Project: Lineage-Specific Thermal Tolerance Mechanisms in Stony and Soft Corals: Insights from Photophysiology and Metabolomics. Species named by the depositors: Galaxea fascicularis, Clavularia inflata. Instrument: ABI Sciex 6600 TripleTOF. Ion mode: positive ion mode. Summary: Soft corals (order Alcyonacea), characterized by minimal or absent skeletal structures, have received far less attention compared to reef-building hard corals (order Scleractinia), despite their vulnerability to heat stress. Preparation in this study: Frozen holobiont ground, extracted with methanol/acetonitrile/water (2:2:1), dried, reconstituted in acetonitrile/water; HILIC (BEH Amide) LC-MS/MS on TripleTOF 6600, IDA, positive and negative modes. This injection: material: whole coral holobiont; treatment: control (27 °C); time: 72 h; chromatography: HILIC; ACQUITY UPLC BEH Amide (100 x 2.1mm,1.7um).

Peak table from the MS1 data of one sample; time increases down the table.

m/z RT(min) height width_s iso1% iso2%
229.120 1.95 1.6e6 28 - -
676.232 1.95 1.2e6 22 - -
85.511 1.95 1.1e6 20 - -
689.254 1.95 1.1e6 43 - -
199.078 1.96 1.0e7 8 - -
772.572 1.96 6.7e6 11 60 -
773.520 1.96 3.1e6 4 - -
80.050 1.96 2.5e6 102 - -
184.108 1.96 2.4e6 7 - -
709.339 1.96 2.0e6 6 - -
308.172 1.96 1.7e6 10 - -
825.656 1.96 1.4e6 32 - -
178.134 1.96 1.4e6 46 - -
679.319 1.96 1.2e6 7 - -
703.268 1.96 1.1e6 3 - -
993.693 1.97 1.1e7 12 63 25
472.193 1.97 6.2e6 27 - -
85.089 1.97 3.3e6 8 - -
624.439 1.97 2.8e6 10 45 -
323.149 1.97 2.6e6 9 - -
592.224 1.97 2.3e6 7 - -
119.120 1.97 2.3e6 7 - -
572.540 1.97 2.0e6 7 - -
796.520 1.97 1.8e6 11 - -
406.136 1.97 1.7e6 7 - -
738.588 1.97 1.6e6 5 - -
87.092 1.97 1.4e6 24 - -
336.253 1.97 1.4e6 4 - -
256.132 1.98 1.3e7 8 - -
512.267 1.98 6.9e6 7 20 -
806.321 1.98 6.3e6 5 35 -
906.410 1.98 5.0e6 7 43 29
498.380 1.98 3.6e6 13 - -
421.354 1.98 2.4e6 6 - -
724.572 1.98 1.9e6 6 - -
942.552 1.98 1.5e6 14 - -
474.379 1.98 1.2e6 5 - -
789.297 1.98 1.2e6 5 - -
808.579 1.98 1.1e6 5 - -
769.637 1.98 1.1e6 7 - -
562.431 1.99 1.2e7 6 37 -
547.234 1.99 2.6e6 3 - -
198.057 1.99 2.4e6 7 - -
781.485 1.99 2.4e6 6 - -
723.419 1.99 2.2e6 7 - -
123.067 1.99 2.2e6 114 - -
237.039 1.99 2.2e6 10 - -
199.098 1.99 2.0e6 84 - -
452.214 1.99 1.5e6 16 - -
110.060 1.99 1.4e6 28 - -
119.129 1.99 1.3e6 5 - -
862.570 1.99 1.2e6 10 - -
767.469 2.01 9.4e6 5 37 15
421.117 2.01 2.5e6 12 - -
433.107 2.01 2.4e6 9 - -
97.028 2.01 2.3e6 10 - -
333.159 2.01 2.0e6 9 - -
324.145 2.01 1.7e6 11 - -
652.254 2.01 1.6e6 10 - -
176.035 2.01 1.5e6 13 - -
600.388 2.01 1.5e6 4 - -
100.114 2.01 1.2e6 3 - -
281.127 2.01 1.1e6 5 - -
760.582 2.01 1.1e6 7 - -
494.347 2.02 5.0e6 9 - -
398.327 2.02 4.7e6 4 - -
745.487 2.02 4.4e6 5 39 -
389.352 2.02 3.6e6 3 - -
728.567 2.02 3.1e6 3 - -
292.129 2.02 3.1e6 8 - -
750.545 2.02 2.6e6 7 - -
529.223 2.02 2.6e6 9 - -
416.279 2.02 2.6e6 5 - -
531.497 2.02 2.1e6 3 - -
184.046 2.02 1.8e6 5 - -
723.319 2.02 1.4e6 3 - -
290.269 2.03 1.6e7 22 18 -
96.044 2.03 1.4e7 8 - -
586.371 2.03 7.3e6 5 39 -
98.060 2.03 6.1e6 7 - -
277.228 2.03 6.0e6 3 - -
357.132 2.03 4.1e6 5 - -
530.493 2.03 3.6e6 5 - -
196.169 2.03 2.7e6 4 - -
160.097 2.03 2.3e6 11 - -
127.039 2.03 2.3e6 9 - -
109.028 2.03 2.2e6 9 - -
781.593 2.03 2.0e6 17 - -
418.295 2.03 1.7e6 3 - -
888.597 2.03 1.6e6 7 - -
473.196 2.03 1.4e6 26 - -
458.177 2.04 3.5e6 11 - -
333.129 2.04 3.3e6 9 - -
162.077 2.04 2.3e6 84 - -
568.382 2.04 1.6e6 7 - -
198.102 2.04 1.3e6 5 - -
216.124 2.04 1.3e6 24 - -
173.107 2.04 1.1e6 5 - -
696.541 2.05 1.5e7 4 53 13
344.145 2.05 7.0e6 5 - -
843.592 2.05 6.4e6 9 - -
534.488 2.05 5.0e6 5 50 -
832.592 2.05 4.5e6 9 53 -
516.478 2.05 3.5e6 3 - -
651.251 2.05 3.5e6 16 - -
714.551 2.05 2.7e6 3 - -
495.350 2.05 2.0e6 9 - -
81.045 2.05 1.9e6 38 - -
507.356 2.05 1.8e6 7 - -
438.368 2.05 1.8e6 5 - -
228.124 2.05 1.1e6 20 - -
556.382 2.06 1.2e7 5 33 -
534.400 2.06 6.7e6 4 33 -
174.077 2.06 2.1e6 84 - -
520.333 2.06 1.9e6 8 - -
682.526 2.06 1.8e6 3 - -
177.088 2.06 1.3e6 14 - -
633.452 2.06 1.3e6 13 - -
126.091 2.06 1.3e6 14 - -
178.134 2.06 1.2e6 15 - -
609.451 2.06 1.1e6 15 - -
520.384 2.07 3.4e6 5 - -
947.555 2.07 1.3e6 13 - -
191.129 2.07 1.2e6 11 - -
99.081 2.07 1.2e6 11 - -
842.589 2.08 1.2e7 9 - -
542.366 2.08 5.9e6 4 35 -
878.568 2.08 4.4e6 13 - -
975.587 2.08 2.7e6 15 42 -
200.093 2.08 2.0e6 34 - -
351.216 2.08 1.7e6 7 - -
284.295 2.08 1.3e6 4 - -
184.087 2.08 1.2e6 17 - -
948.567 2.09 4.3e6 16 59 -
972.568 2.09 3.9e6 13 - -
786.660 2.09 2.1e6 11 54 -
140.093 2.09 1.5e6 20 - -
834.597 2.09 1.5e6 9 - -
861.604 2.09 1.4e6 10 - -
785.649 2.09 1.2e6 7 - -
904.593 2.09 1.2e6 9 - -
811.324 2.10 4.6e6 3 - -
337.103 2.10 4.3e6 3 - -
290.123 2.10 4.1e6 3 - -
400.171 2.10 3.8e6 3 - -
797.308 2.10 2.9e6 3 - -
672.261 2.10 2.9e6 3 - -
384.177 2.10 2.2e6 7 - -
535.204 2.10 1.9e6 9 - -
453.127 2.10 1.8e6 14 - -
658.246 2.10 1.7e6 20 - -
635.467 2.10 1.7e6 12 - -
892.631 2.10 1.5e6 11 67 -
152.082 2.10 1.5e6 18 - -
640.236 2.10 1.5e6 7 - -
673.233 2.10 1.5e6 8 - -
674.267 2.10 1.4e6 7 - -
88.076 2.10 1.3e6 13 - -
563.204 2.10 1.3e6 9 - -
762.656 2.10 1.2e6 9 - -
397.160 2.12 1.6e7 3 20 -
804.330 2.12 7.2e6 3 - -
508.193 2.12 5.6e6 3 - -
522.208 2.12 5.0e6 3 - -
437.153 2.12 4.8e6 4 - -
351.119 2.12 3.8e6 3 - -
667.273 2.12 3.7e6 3 - -
791.317 2.12 3.3e6 5 - -
297.185 2.12 2.7e6 5 - -
289.139 2.12 2.6e6 6 - -
597.240 2.12 1.5e6 15 - -
772.645 2.12 1.4e6 10 - -
783.292 2.12 1.4e6 12 - -
842.285 2.12 1.4e6 13 - -
299.200 2.12 1.3e6 3 - -
203.103 2.12 1.2e6 8 - -
127.073 2.12 1.1e6 20 - -
974.582 2.13 4.1e6 17 - -
345.206 2.13 3.9e6 7 - -
806.630 2.13 2.6e6 8 58 -
860.599 2.13 2.1e6 15 - -
547.253 2.13 1.7e6 5 - -
203.129 2.13 1.2e6 17 - -
708.533 2.14 1.9e6 5 - -
875.613 2.14 1.7e6 10 - -
784.646 2.14 1.7e6 8 - -
733.617 2.15 9.4e6 13 - -
780.613 2.15 4.0e6 7 43 -
684.396 2.15 2.3e6 14 - -
973.571 2.15 2.0e6 17 - -
215.129 2.15 1.1e6 5 - -
224.164 2.16 1.0e7 15 14 -
778.596 2.16 4.5e6 11 60 -
448.342 2.16 4.5e6 7 40 -
347.221 2.16 3.6e6 8 - -
257.081 2.16 1.5e6 13 - -
158.071 2.16 1.4e6 20 - -
466.329 2.16 1.1e6 4 - -
508.292 2.17 3.1e6 12 - -
868.678 2.17 2.0e6 17 59 -
629.354 2.17 1.3e6 8 - -
206.154 2.17 1.3e6 13 - -
564.359 2.17 1.3e6 6 - -
718.597 2.18 9.6e6 15 55 -
776.582 2.18 8.3e6 10 56 -
814.590 2.18 4.4e6 11 49 -
750.568 2.18 3.2e6 11 48 -
460.342 2.18 2.1e6 3 - -
394.136 2.18 1.3e6 4 - -
850.592 2.18 1.1e6 11 - -
174.022 2.19 7.5e6 5 - -
359.266 2.19 6.6e6 3 - -
407.374 2.19 4.8e6 3 - -
774.569 2.19 2.6e6 9 58 -
155.082 2.19 2.2e6 10 - -
363.216 2.19 1.8e6 15 - -
846.581 2.19 1.4e6 8 - -
78.287 2.19 1.4e6 13 - -
992.593 2.19 1.2e6 13 - -
629.225 2.20 6.0e6 3 54 -
518.493 2.20 3.4e6 5 33 -
130.159 2.20 2.5e6 7 - -
198.123 2.20 2.5e6 7 - -
664.518 2.20 2.4e6 5 - -
740.584 2.20 2.0e6 11 - -
513.307 2.20 1.5e6 17 - -
682.529 2.20 1.5e6 4 - -
231.106 2.20 1.3e6 8 - -
953.523 2.20 1.3e6 11 - -
560.306 2.20 1.2e6 7 - -
110.097 2.20 1.1e6 14 - -
979.539 2.20 1.1e6 12 - -
554.334 2.21 6.8e6 15 36 -
559.349 2.21 4.2e6 15 43 -
754.601 2.21 3.8e6 13 54 -
752.585 2.21 3.5e6 9 65 -
796.584 2.21 3.1e6 7 - -
743.602 2.21 2.2e6 16 - -
489.345 2.21 2.0e6 5 - -
955.543 2.23 7.3e6 6 63 38
304.300 2.23 7.0e6 3 - -
150.077 2.23 2.5e6 88 - -
207.124 2.23 1.4e6 15 - -
825.654 2.23 1.4e6 6 - -
584.561 2.24 5.6e6 3 45 -
532.302 2.24 3.7e6 3 - -
312.362 2.24 3.6e6 3 - -
88.625 2.24 3.3e6 16 - -
570.546 2.24 1.7e6 3 - -
527.206 2.24 1.5e6 15 - -
598.577 2.24 1.5e6 3 - -
397.160 2.25 1.1e7 3 - -
423.137 2.25 6.3e6 3 - -
724.550 2.25 2.2e6 8 - -
841.652 2.25 1.4e6 12 - -
741.586 2.25 1.3e6 9 - -
333.129 2.26 3.9e6 8 - -
954.680 2.26 2.4e6 3 - -
97.040 2.26 1.1e6 22 - -
824.603 2.26 1.1e6 5 - -
230.102 2.27 8.5e6 33 - -
226.107 2.27 4.5e6 14 - -
565.262 2.27 1.7e6 10 - -
75.397 2.27 1.6e6 13 - -
737.649 2.27 1.5e6 7 - -
380.279 2.27 1.4e6 9 - -
74.287 2.28 4.6e6 5 - -
350.284 2.28 1.8e6 3 - -
361.161 2.28 1.4e6 4 - -
185.092 2.28 1.3e6 5 - -
725.555 2.28 1.2e6 7 - -
191.154 2.28 1.2e6 3 - -
990.579 2.28 1.1e6 13 - -
127.087 2.29 1.1e7 11 - -
726.567 2.29 1.0e7 9 51 -
72.730 2.29 5.0e6 3 - -
441.368 2.29 1.8e6 5 - -
804.669 2.29 1.4e6 8 - -
389.192 2.29 1.4e6 11 - -
182.190 2.29 1.3e6 7 - -
446.326 2.29 1.3e6 17 - -
88.076 2.29 1.1e6 5 - -
520.363 2.30 5.9e6 4 27 -
524.395 2.30 3.8e6 5 42 -
75.844 2.30 3.7e6 9 - -
97.067 2.30 3.3e6 3 - -
900.549 2.30 2.8e6 3 - -
97.619 2.30 2.1e6 3 - -
710.535 2.30 1.6e6 7 - -
165.088 2.30 1.2e6 7 - -
208.097 2.30 1.1e6 7 - -
454.364 2.31 5.7e6 6 - -
500.395 2.31 5.7e6 5 44 -
427.353 2.31 3.6e6 5 32 -
686.535 2.31 3.6e6 9 - -
378.129 2.31 2.2e6 17 - -
313.274 2.31 1.4e6 9 - -
231.106 2.31 1.1e6 6 - -
96.956 2.32 1.4e7 3 - -
910.712 2.32 1.3e7 5 62 28
97.068 2.32 7.2e6 2 - -
74.287 2.32 4.8e6 3 - -
194.081 2.32 3.8e6 13 - -
96.955 2.32 2.8e6 4 - -
889.601 2.32 2.8e6 3 - -
888.597 2.32 2.5e6 4 - -
72.506 2.32 2.4e6 5 - -
259.129 2.32 2.2e6 26 - -
772.570 2.32 1.6e6 6 - -
722.490 2.32 1.2e6 6 - -
159.092 2.32 1.1e6 17 - -
390.275 2.34 1.1e7 19 28 -
498.380 2.34 1.1e7 4 29 -
88.625 2.34 7.3e6 3 - -
712.550 2.34 5.6e6 7 54 -
451.259 2.34 3.6e6 2 - -
688.491 2.34 1.8e6 9 - -
72.282 2.34 1.4e6 7 - -
698.534 2.35 8.5e6 8 54 -
850.667 2.35 3.9e6 5 68 -
72.841 2.35 3.1e6 9 - -
474.378 2.35 2.2e6 3 - -
822.634 2.35 2.2e6 5 - -
687.539 2.35 1.8e6 8 - -
696.519 2.35 1.7e6 5 - -
636.521 2.36 1.2e7 9 48 -
494.348 2.36 9.2e6 5 38 -
824.652 2.36 7.9e6 6 63 -
72.730 2.36 7.7e6 8 - -
71.173 2.36 5.2e6 6 - -
86.956 2.36 4.9e6 3 - -
816.098 2.36 2.8e6 3 - -
809.103 2.36 2.0e6 3 - -
878.614 2.36 1.7e6 5 - -
417.787 2.36 1.5e6 6 - -
88.512 2.37 7.6e6 5 - -
88.737 2.37 5.0e6 5 - -
807.609 2.37 4.4e6 4 132 -
834.577 2.37 4.3e6 5 - -
87.068 2.37 3.8e6 3 - -
472.363 2.37 2.7e6 5 - -
790.655 2.37 2.4e6 8 - -
684.519 2.37 2.3e6 4 - -
948.727 2.37 2.2e6 3 - -
879.619 2.37 1.8e6 4 - -
88.290 2.37 1.6e6 6 - -
199.157 2.37 1.3e6 3 - -
126.091 2.37 1.1e6 8 - -
86.957 2.38 9.5e6 3 - -
804.583 2.38 8.1e6 5 49 -
814.624 2.38 6.8e6 9 - -
611.540 2.38 6.6e6 4 - -
85.399 2.38 5.3e6 3 - -
838.619 2.38 3.5e6 5 55 -
792.587 2.38 3.4e6 8 74 -
392.292 2.38 3.2e6 5 - -
904.592 2.38 2.7e6 4 69 -
759.529 2.38 2.7e6 5 - -
774.540 2.38 2.0e6 5 - -
128.107 2.38 1.6e6 11 - -
83.618 2.38 1.6e6 3 - -
794.091 2.38 1.5e6 3 - -
656.544 2.38 1.4e6 3 - -
90.956 2.38 1.4e6 3 - -
823.636 2.38 1.3e6 3 - -
72.617 2.38 1.2e6 7 - -
522.208 2.38 1.1e6 3 - -
482.395 2.39 1.2e7 4 35 -
824.602 2.39 9.5e6 3 68 -
88.954 2.39 8.8e6 3 - -
766.574 2.39 8.6e6 5 57 -
302.305 2.39 8.1e6 8 22 -
455.384 2.39 7.7e6 5 30 -
790.573 2.39 6.5e6 4 61 -
806.565 2.39 4.5e6 3 - -
738.542 2.39 3.9e6 4 47 -
361.274 2.39 3.8e6 5 - -
85.511 2.39 3.5e6 4 - -
70.949 2.39 2.7e6 14 - -
284.295 2.39 2.7e6 9 - -
89.179 2.40 7.3e6 2 - -
816.593 2.40 5.8e6 6 59 -
734.555 2.40 1.3e6 5 - -
786.587 2.41 1.3e7 3 44 25
780.587 2.41 7.1e6 7 53 -
754.565 2.41 5.5e6 6 54 -
576.389 2.41 5.3e6 3 - -
938.585 2.41 1.8e6 3 - -
161.107 2.41 1.7e6 7 - -
878.743 2.41 1.5e6 7 - -
155.081 2.41 1.5e6 9 - -
71.060 2.41 1.4e6 7 - -
826.593 2.42 1.5e7 4 54 -
774.583 2.42 7.9e6 3 55 -
636.497 2.42 6.6e6 5 38 -
468.379 2.42 5.6e6 3 - -
334.295 2.42 4.6e6 7 - -
624.438 2.42 3.0e6 3 - -
772.609 2.42 2.9e6 22 - -
613.554 2.42 2.8e6 8 - -
